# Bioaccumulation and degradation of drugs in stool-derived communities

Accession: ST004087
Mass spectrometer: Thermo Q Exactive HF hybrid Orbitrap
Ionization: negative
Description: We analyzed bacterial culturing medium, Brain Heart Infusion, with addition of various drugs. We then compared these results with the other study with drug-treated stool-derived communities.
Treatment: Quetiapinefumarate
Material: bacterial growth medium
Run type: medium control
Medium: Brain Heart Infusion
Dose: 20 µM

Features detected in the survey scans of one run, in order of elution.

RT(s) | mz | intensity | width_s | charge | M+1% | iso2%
79 | 296.687 | 4.7e5 | 6 | - | - | -
79 | 396.096 | 4.4e5 | 8 | 1 | 19 | -
79 | 250.739 | 4.2e5 | 8 | - | - | -
79 | 121.029 | 3.6e5 | 40 | - | - | -
79 | 375.605 | 2.8e5 | 5 | - | - | -
79 | 329.658 | 2.3e5 | 4 | - | - | -
79 | 331.655 | 2.3e5 | 7 | - | - | -
79 | 377.603 | 2.2e5 | 3 | - | - | -
79 | 335.110 | 2.1e5 | 5 | - | - | -
79 | 507.165 | 2.1e5 | 6 | - | - | -
79 | 285.708 | 2.0e5 | 9 | - | - | -
79 | 196.061 | 1.9e5 | 8 | - | - | -
79 | 292.691 | 1.9e5 | 4 | - | - | -
79 | 222.765 | 1.9e5 | 10 | - | - | -
79 | 206.789 | 1.8e5 | 11 | - | - | -
79 | 248.741 | 1.7e5 | 5 | - | - | -
79 | 239.140 | 1.7e5 | 6 | - | - | -
79 | 287.705 | 1.6e5 | 8 | - | - | -
79 | 341.054 | 1.5e5 | 6 | - | - | -
80 | 294.689 | 5.7e5 | 6 | - | - | -
80 | 197.093 | 3.0e5 | 14 | - | - | -
80 | 297.028 | 2.7e5 | 6 | - | - | -
80 | 298.685 | 1.6e5 | 6 | - | - | -
80 | 301.769 | 1.4e5 | 9 | - | - | -
80 | 108.045 | 1.3e5 | 7 | - | - | -
80 | 283.978 | 7.4e5 | 5 | - | - | -
80 | 204.051 | 5.6e5 | 8 | - | - | -
80 | 130.079 | 3.6e5 | 7 | - | - | -
80 | 423.116 | 3.1e5 | 10 | - | - | -
80 | 251.023 | 2.4e5 | 11 | - | - | -
80 | 341.016 | 1.4e5 | 7 | - | - | -
80 | 290.136 | 1.3e5 | 5 | - | - | -
80 | 145.923 | 1.3e5 | 25 | - | - | -
81 | 285.976 | 7.0e5 | 5 | - | - | -
81 | 171.041 | 6.8e5 | 5 | - | - | -
81 | 250.057 | 5.4e5 | 8 | - | - | -
81 | 331.012 | 5.2e5 | 7 | - | - | -
81 | 240.028 | 2.7e5 | 10 | - | - | -
81 | 252.737 | 2.4e5 | 9 | - | - | -
81 | 287.013 | 1.4e5 | 5 | - | - | -
81 | 329.014 | 4.4e5 | 7 | - | - | -
81 | 505.168 | 2.0e5 | 7 | - | - | -
81 | 270.017 | 1.5e5 | 5 | - | - | -
81 | 193.017 | 1.3e5 | 7 | - | - | -
82 | 239.004 | 6.9e5 | 5 | - | - | -
82 | 356.146 | 2.4e5 | 4 | - | - | -
82 | 337.004 | 1.5e5 | 4 | - | - | -
82 | 283.996 | 1.3e5 | 13 | - | - | -
82 | 241.002 | 6.0e5 | 4 | - | - | -
82 | 307.012 | 2.6e5 | 4 | - | - | -
82 | 339.002 | 1.3e5 | 2 | - | - | -
82 | 243.099 | 1.1e6 | 11 | 1 | 9 | -
82 | 219.077 | 6.6e5 | 10 | 1 | 15 | -
82 | 199.108 | 4.1e5 | 12 | - | - | -
82 | 387.189 | 3.9e5 | 5 | - | - | -
82 | 305.014 | 2.7e5 | 4 | - | - | -
82 | 227.165 | 2.6e5 | 5 | - | - | -
82 | 432.163 | 2.6e5 | 7 | - | - | -
82 | 383.146 | 1.8e5 | 8 | - | - | -
82 | 281.998 | 1.4e5 | 6 | - | - | -
82 | 409.173 | 1.3e5 | 6 | - | - | -
83 | 115.920 | 1.4e6 | 25 | - | - | -
83 | 451.184 | 1.2e6 | 4 | - | - | -
83 | 453.200 | 7.3e5 | 5 | 1 | 25 | -
83 | 61.987 | 6.4e5 | 7 | - | - | -
83 | 475.184 | 5.3e5 | 5 | 1 | 28 | -
83 | 293.136 | 5.0e5 | 5 | - | - | -
83 | 477.199 | 4.3e5 | 9 | - | - | -
83 | 296.097 | 3.9e5 | 9 | - | - | -
83 | 385.173 | 3.4e5 | 5 | - | - | -
83 | 181.098 | 3.2e5 | 6 | - | - | -
83 | 489.200 | 2.9e5 | 5 | 1 | 31 | -
83 | 273.071 | 2.7e5 | 6 | - | - | -
83 | 285.065 | 2.7e5 | 9 | - | - | -
83 | 511.183 | 1.9e5 | 4 | - | - | -
83 | 406.099 | 1.5e5 | 6 | - | - | -
83 | 292.013 | 1.5e5 | 3 | - | - | -
83 | 319.003 | 1.4e5 | 32 | - | - | -
83 | 133.021 | 1.0e6 | 4 | - | - | -
83 | 114.019 | 4.2e5 | 8 | - | - | -
83 | 165.066 | 2.3e5 | 7 | - | - | -
83 | 421.173 | 1.7e5 | 6 | - | - | -
83 | 247.076 | 1.5e5 | 7 | - | - | -
84 | 167.001 | 3.3e5 | 10 | - | - | -
84 | 226.085 | 2.6e5 | 6 | - | - | -
84 | 316.151 | 2.2e5 | 6 | - | - | -
84 | 395.146 | 1.5e5 | 6 | - | - | -
84 | 144.923 | 8.4e5 | 32 | - | - | -
84 | 61.987 | 6.2e5 | 2 | - | - | -
84 | 201.088 | 4.8e5 | 8 | - | - | -
84 | 487.184 | 3.7e5 | 5 | - | - | -
84 | 262.039 | 3.3e5 | 8 | - | - | -
84 | 202.018 | 3.2e5 | 10 | - | - | -
84 | 227.093 | 3.1e5 | 6 | - | - | -
84 | 452.187 | 2.7e5 | 4 | - | - | -
84 | 247.044 | 2.6e5 | 14 | - | - | -
84 | 406.162 | 2.1e5 | 6 | - | - | -
84 | 384.178 | 1.8e5 | 10 | - | - | -
84 | 158.050 | 1.5e5 | 14 | - | - | -
84 | 133.041 | 1.5e5 | 5 | - | - | -
84 | 271.094 | 1.5e5 | 5 | - | - | -
84 | 427.184 | 1.3e5 | 4 | - | - | -
84 | 156.103 | 4.6e5 | 2 | - | - | -
84 | 225.153 | 3.6e5 | 2 | - | - | -
84 | 156.032 | 3.5e5 | 4 | - | - | -
84 | 225.028 | 3.3e5 | 2 | - | - | -
84 | 430.147 | 3.1e5 | 5 | - | - | -
84 | 436.184 | 3.1e5 | 5 | - | - | -
84 | 325.013 | 2.6e5 | 6 | - | - | -
84 | 338.109 | 2.4e5 | 8 | - | - | -
84 | 293.076 | 2.0e5 | 6 | - | - | -
84 | 113.008 | 1.7e5 | 2 | - | - | -
84 | 418.163 | 1.6e5 | 6 | - | - | -
84 | 438.200 | 1.6e5 | 6 | - | - | -
84 | 336.130 | 1.6e5 | 8 | - | - | -
84 | 89.039 | 1.6e5 | 4 | - | - | -
84 | 227.169 | 1.4e5 | 2 | - | - | -
85 | 382.162 | 6.5e5 | 6 | 1 | 18 | -
85 | 222.974 | 5.2e5 | 13 | - | - | -
85 | 388.188 | 2.5e5 | 8 | - | - | -
85 | 361.126 | 2.0e5 | 5 | - | - | -
85 | 287.994 | 1.8e5 | 12 | - | - | -
85 | 248.078 | 1.6e5 | 11 | - | - | -
85 | 198.077 | 1.6e5 | 11 | - | - | -
85 | 314.115 | 1.4e6 | 6 | 1 | 23 | -
85 | 270.099 | 3.3e5 | 5 | - | - | -
85 | 359.146 | 2.5e5 | 7 | - | - | -
85 | 303.083 | 2.3e5 | 7 | - | - | -
85 | 96.008 | 2.0e5 | 7 | - | - | -
85 | 182.057 | 2.0e5 | 6 | - | - | -
85 | 306.120 | 1.9e5 | 7 | - | - | -
85 | 391.136 | 1.6e5 | 6 | - | - | -
85 | 264.074 | 1.4e5 | 11 | - | - | -
86 | 100.933 | 1.2e6 | 8 | - | - | -
86 | 411.225 | 7.1e5 | 9 | 1 | 21 | -
86 | 202.072 | 2.8e5 | 9 | - | - | -
86 | 203.082 | 2.4e5 | 7 | - | - | -
86 | 213.088 | 2.4e5 | 10 | - | - | -
86 | 101.933 | 1.6e5 | 22 | - | - | -
86 | 89.009 | 1.5e5 | 2 | - | - | -
86 | 193.036 | 1.3e5 | 5 | - | - | -
86 | 61.987 | 6.4e5 | 8 | - | - | -
86 | 182.996 | 5.6e5 | 11 | - | - | -
86 | 313.141 | 4.0e5 | 5 | - | - | -
86 | 267.109 | 3.9e5 | 10 | - | - | -
86 | 367.162 | 3.8e5 | 5 | - | - | -
86 | 290.125 | 3.2e5 | 5 | - | - | -
86 | 216.051 | 2.8e5 | 8 | - | - | -
86 | 257.078 | 2.2e5 | 8 | - | - | -
86 | 301.997 | 1.4e5 | 5 | - | - | -
87 | 263.071 | 1.2e6 | 16 | - | - | -
87 | 211.091 | 6.9e5 | 8 | - | - | -
87 | 113.035 | 6.0e5 | 9 | - | - | -
87 | 159.046 | 5.7e5 | 12 | - | - | -
87 | 246.088 | 5.0e5 | 7 | - | - | -
87 | 162.048 | 1.8e5 | 10 | - | - | -
87 | 408.145 | 1.5e5 | 4 | - | - | -
87 | 275.095 | 1.4e5 | 6 | - | - | -
87 | 332.021 | 2.8e5 | 8 | - | - | -
87 | 246.065 | 2.1e5 | 6 | - | - | -
87 | 274.130 | 1.7e5 | 11 | - | - | -
87 | 157.061 | 2.1e5 | 8 | - | - | -
87 | 126.066 | 1.9e5 | 6 | - | - | -
88 | 259.094 | 1.9e5 | 8 | - | - | -
88 | 218.026 | 1.8e5 | 6 | - | - | -
88 | 116.920 | 1.8e5 | 28 | - | - | -
88 | 373.162 | 1.5e5 | 3 | - | - | -
88 | 410.160 | 1.5e5 | 4 | - | - | -
88 | 125.046 | 9.2e5 | 7 | - | - | -
88 | 258.062 | 4.5e5 | 5 | - | - | -
88 | 316.107 | 4.3e5 | 7 | - | - | -
88 | 369.130 | 3.6e5 | 4 | - | - | -
88 | 333.083 | 2.2e5 | 9 | - | - | -
88 | 339.123 | 2.1e5 | 5 | - | - | -
88 | 298.105 | 1.8e5 | 5 | - | - | -
88 | 232.975 | 1.7e5 | 13 | - | - | -
88 | 125.035 | 1.3e5 | 10 | - | - | -
89 | 248.033 | 4.7e5 | 5 | - | - | -
89 | 310.120 | 4.1e5 | 9 | 1 | 28 | -
89 | 215.973 | 3.0e5 | 13 | - | - | -
89 | 176.082 | 3.0e5 | 8 | - | - | -
89 | 250.030 | 2.1e5 | 5 | - | - | -
89 | 153.066 | 1.8e5 | 5 | - | - | -
89 | 183.041 | 1.5e5 | 9 | - | - | -
89 | 168.102 | 1.4e5 | 9 | - | - | -
89 | 289.039 | 1.4e5 | 14 | - | - | -
89 | 346.115 | 5.4e5 | 5 | - | - | -
89 | 133.057 | 2.6e5 | 1 | - | - | -
89 | 256.838 | 2.4e5 | 12 | - | - | -
89 | 398.193 | 2.3e5 | 7 | - | - | -
90 | 100.933 | 1.0e6 | 7 | - | - | -
90 | 326.050 | 3.9e5 | 5 | - | - | -
90 | 156.103 | 3.2e5 | 3 | - | - | -
90 | 152.035 | 3.0e5 | 5 | - | - | -
90 | 300.073 | 2.3e5 | 5 | - | - | -
90 | 455.187 | 1.5e5 | 5 | - | - | -
90 | 248.023 | 4.3e5 | 8 | - | - | -
90 | 296.042 | 1.5e5 | 7 | - | - | -
91 | 133.022 | 6.9e5 | 5 | - | - | -
91 | 454.183 | 5.6e5 | 5 | - | - | -
